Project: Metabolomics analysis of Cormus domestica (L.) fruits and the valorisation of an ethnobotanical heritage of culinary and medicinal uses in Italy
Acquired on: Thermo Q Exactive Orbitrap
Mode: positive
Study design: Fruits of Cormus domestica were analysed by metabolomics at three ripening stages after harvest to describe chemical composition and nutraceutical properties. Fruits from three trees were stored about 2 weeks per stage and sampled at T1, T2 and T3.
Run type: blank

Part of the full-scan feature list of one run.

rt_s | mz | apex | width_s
499 | 253.1797 | 2.4e6 | 3
499 | 235.1692 | 8.8e5 | 4
499 | 237.1825 | 3.9e5 | 4
500 | 211.1299 | 2.9e5 | 7
500 | 263.1253 | 1.5e6 | 3
500 | 315.1202 | 4.6e5 | 3
501 | 181.1222 | 6.7e5 | 4
501 | 207.1351 | 4.9e5 | 5
501 | 305.1487 | 4.2e5 | 3
501 | 283.1669 | 2.8e5 | 3
501 | 567.2410 | 3.9e5 | 3
501 | 292.0436 | 3.5e5 | 3
502 | 250.1185 | 7.8e5 | 3
502 | 333.1671 | 3.0e5 | 3
503 | 293.1511 | 5.1e5 | 3
503 | 311.1843 | 3.7e5 | 4
503 | 169.0861 | 2.7e5 | 6
503 | 127.0751 | 2.9e5 | 8
504 | 137.0960 | 6.2e5 | 5
504 | 137.1324 | 4.7e5 | 12
504 | 151.1480 | 4.3e5 | 4
504 | 258.2428 | 3.0e5 | 3
504 | 244.2270 | 1.4e6 | 3
504 | 201.1484 | 1.3e6 | 4
504 | 109.1011 | 1.3e6 | 5
504 | 272.2583 | 7.5e5 | 3
504 | 191.1793 | 7.0e5 | 3
504 | 186.1488 | 3.3e5 | 4
504 | 256.2270 | 3.0e5 | 2
504 | 119.0855 | 2.7e5 | 18
504 | 187.1328 | 1.3e6 | 4
504 | 265.1564 | 7.1e5 | 3
504 | 192.9797 | 3.9e5 | 114
504 | 271.1304 | 3.7e5 | 5
504 | 115.0387 | 3.3e5 | 8
504 | 304.2611 | 2.7e5 | 41
505 | 317.1358 | 6.6e5 | 3
505 | 152.0084 | 2.6e5 | 15
506 | 245.1746 | 4.5e5 | 4
507 | 170.0963 | 8.3e5 | 7
507 | 115.0388 | 2.9e5 | 4
507 | 257.1511 | 3.4e5 | 6
507 | 244.1906 | 2.7e5 | 3
507 | 153.1272 | 7.7e5 | 4
507 | 149.1324 | 3.4e5 | 5
507 | 311.1166 | 2.6e5 | 2
508 | 227.1640 | 2.2e6 | 3
508 | 209.1536 | 1.2e6 | 3
508 | 343.2090 | 1.5e6 | 3
508 | 310.1987 | 2.9e5 | 3
508 | 505.3344 | 7.7e5 | 6
508 | 276.0487 | 4.0e5 | 3
508 | 500.3791 | 2.9e5 | 5
509 | 249.1096 | 1.1e6 | 3
509 | 257.1145 | 3.6e5 | 2
509 | 127.0751 | 2.8e5 | 4
509 | 161.0595 | 2.5e5 | 10
510 | 223.1665 | 4.1e5 | 3
510 | 277.1794 | 1.1e6 | 3
510 | 165.0547 | 2.7e5 | 2
510 | 231.1589 | 7.5e5 | 3
510 | 279.0995 | 4.0e5 | 2
510 | 243.1954 | 2.5e5 | 5
511 | 197.1536 | 5.7e5 | 4
511 | 275.1228 | 4.2e5 | 3
511 | 219.1352 | 4.2e5 | 4
511 | 291.1931 | 6.9e5 | 11
511 | 273.1824 | 2.6e5 | 3
512 | 269.1723 | 6.7e5 | 5
512 | 226.1800 | 2.8e5 | 3
512 | 231.1353 | 3.7e5 | 4
512 | 248.1620 | 3.4e5 | 3
513 | 383.1997 | 8.1e5 | 3
513 | 259.1667 | 6.4e5 | 11
513 | 145.1222 | 3.3e5 | 3
513 | 115.0384 | 2.5e5 | 6
513 | 306.2638 | 1.4e6 | 3
513 | 227.1614 | 1.2e6 | 3
513 | 311.2192 | 8.8e5 | 3
513 | 149.0183 | 3.5e5 | 8
513 | 116.9901 | 3.3e5 | 5
513 | 307.2243 | 2.6e5 | 3
514 | 195.1742 | 2.5e5 | 4
514 | 105.0335 | 2.6e6 | 3
514 | 263.1617 | 1.1e6 | 4
514 | 261.1825 | 4.0e5 | 3
514 | 167.0703 | 1.1e6 | 3
514 | 205.1195 | 3.0e5 | 2
515 | 333.1671 | 4.7e5 | 3
515 | 115.0386 | 3.0e5 | 4
515 | 258.2791 | 8.9e5 | 3
515 | 186.1851 | 3.6e5 | 4
516 | 162.9498 | 3.3e5 | 371
516 | 357.1308 | 3.0e5 | 3
516 | 319.1751 | 9.8e5 | 3
516 | 259.1304 | 6.1e5 | 4
516 | 267.1565 | 6.2e5 | 4
516 | 336.2017 | 3.3e5 | 3
516 | 303.1930 | 3.2e5 | 3
517 | 275.1617 | 1.8e6 | 4
